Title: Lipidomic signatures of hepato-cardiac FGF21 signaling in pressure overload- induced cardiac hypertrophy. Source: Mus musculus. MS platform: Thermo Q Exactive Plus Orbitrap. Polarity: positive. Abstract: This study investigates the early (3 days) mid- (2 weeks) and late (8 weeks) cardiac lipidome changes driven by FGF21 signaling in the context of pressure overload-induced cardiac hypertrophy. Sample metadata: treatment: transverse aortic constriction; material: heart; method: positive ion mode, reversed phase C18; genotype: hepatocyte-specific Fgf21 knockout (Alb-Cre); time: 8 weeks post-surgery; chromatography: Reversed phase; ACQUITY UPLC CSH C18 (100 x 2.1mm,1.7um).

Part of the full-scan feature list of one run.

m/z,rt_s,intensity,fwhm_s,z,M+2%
200.184,513,4.4e5,13,-,-
321.254,513,4.3e5,11,-,-
162.112,513,4.2e5,15,-,-
280.166,513,3.9e5,17,-,-
720.545,515,9.5e5,11,-,-
176.071,515,5.1e5,62,-,-
243.186,515,4.4e5,27,-,-
180.113,515,4.0e5,7,-,-
794.608,517,1.1e6,13,-,-
749.590,517,5.5e5,7,-,-
844.654,519,6.3e5,10,-,-
155.154,519,5.1e5,58,-,-
1013.766,521,5.4e5,8,-,-
824.559,523,5.6e5,10,-,-
283.213,525,5.8e5,59,-,-
862.612,527,1.0e6,8,-,-
906.638,529,1.2e6,8,-,-
162.113,529,5.4e5,25,-,-
752.561,531,7.7e5,11,-,-
222.168,531,7.4e5,21,-,-
702.623,531,5.8e5,21,-,-
341.305,532,1.0e6,7,-,-
782.570,532,7.1e5,13,-,-
300.207,532,5.2e5,32,-,-
764.561,534,1.0e6,11,-,-
262.155,534,4.9e5,13,-,-
253.210,538,5.0e5,25,-,-
220.153,538,4.9e5,14,-,-
909.671,542,8.9e5,8,-,-
183.121,542,5.1e5,21,-,-
283.202,542,4.5e5,15,-,-
238.107,542,4.4e5,23,-,-
302.223,544,6.4e5,8,-,-
157.170,544,6.3e5,31,-,-
180.113,544,5.1e5,27,-,-
340.394,544,4.9e5,109,-,-
317.234,544,4.8e5,62,-,-
208.153,544,4.7e5,15,-,-
796.623,546,5.5e5,9,-,-
213.168,546,5.4e5,21,-,-
237.124,546,5.4e5,29,-,-
309.217,546,5.4e5,21,-,-
617.468,546,5.3e5,51,-,-
294.181,546,4.9e5,17,-,-
197.202,546,4.8e5,19,-,-
202.180,546,4.8e5,17,-,-
396.332,546,4.5e5,19,-,-
282.218,546,4.4e5,21,-,-
162.112,548,6.1e5,15,-,-
178.159,551,5.7e5,55,-,-
293.245,551,4.9e5,13,-,-
241.166,551,4.8e5,45,-,-
766.537,553,9.0e5,8,-,-
281.222,553,4.6e5,21,-,-
790.612,555,9.3e5,13,-,-
209.176,555,5.0e5,19,-,-
173.108,555,4.9e5,68,-,-
983.877,557,6.9e5,42,1,-
285.334,557,5.6e5,84,-,-
254.150,557,4.4e5,21,-,-
392.292,559,1.2e6,8,-,-
245.194,559,5.5e5,23,-,-
1098.977,559,5.5e5,10,-,-
508.283,561,1.1e6,8,-,-
800.724,561,6.0e5,11,-,-
817.723,561,5.9e5,8,-,-
218.154,561,5.2e5,34,-,-
782.570,563,1.1e6,11,-,-
162.112,565,5.7e5,45,-,-
319.249,567,5.2e5,58,-,-
705.520,567,4.7e5,19,-,-
921.671,568,7.2e5,9,-,-
262.200,568,4.7e5,11,-,-
185.201,570,5.9e5,280,-,-
307.213,570,5.7e5,11,-,-
238.107,570,5.1e5,56,-,-
245.194,570,4.2e5,13,-,-
304.238,578,4.8e5,69,-,-
161.116,578,4.4e5,19,-,-
237.124,580,5.4e5,25,-,-
320.281,580,4.4e5,13,-,-
557.399,580,4.3e5,9,-,-
850.634,582,1.0e6,13,1,-
211.192,582,1.0e6,282,-,-
239.158,582,4.8e5,40,-,-
218.154,582,4.4e5,15,-,-
282.218,585,4.7e5,11,-,-
782.571,587,9.0e5,13,-,-
863.637,587,6.8e5,11,-,-
162.112,587,5.8e5,47,-,-
269.176,587,5.2e5,34,-,-
252.182,589,5.3e5,66,-,-
285.237,591,5.3e5,47,-,-
183.157,591,4.7e5,10,-,-
307.249,593,5.7e5,36,-,-
684.557,593,5.5e5,8,-,-
293.197,593,5.3e5,142,-,-
256.191,593,4.4e5,19,-,-
796.623,595,8.4e5,15,-,-
293.245,595,4.7e5,32,-,-
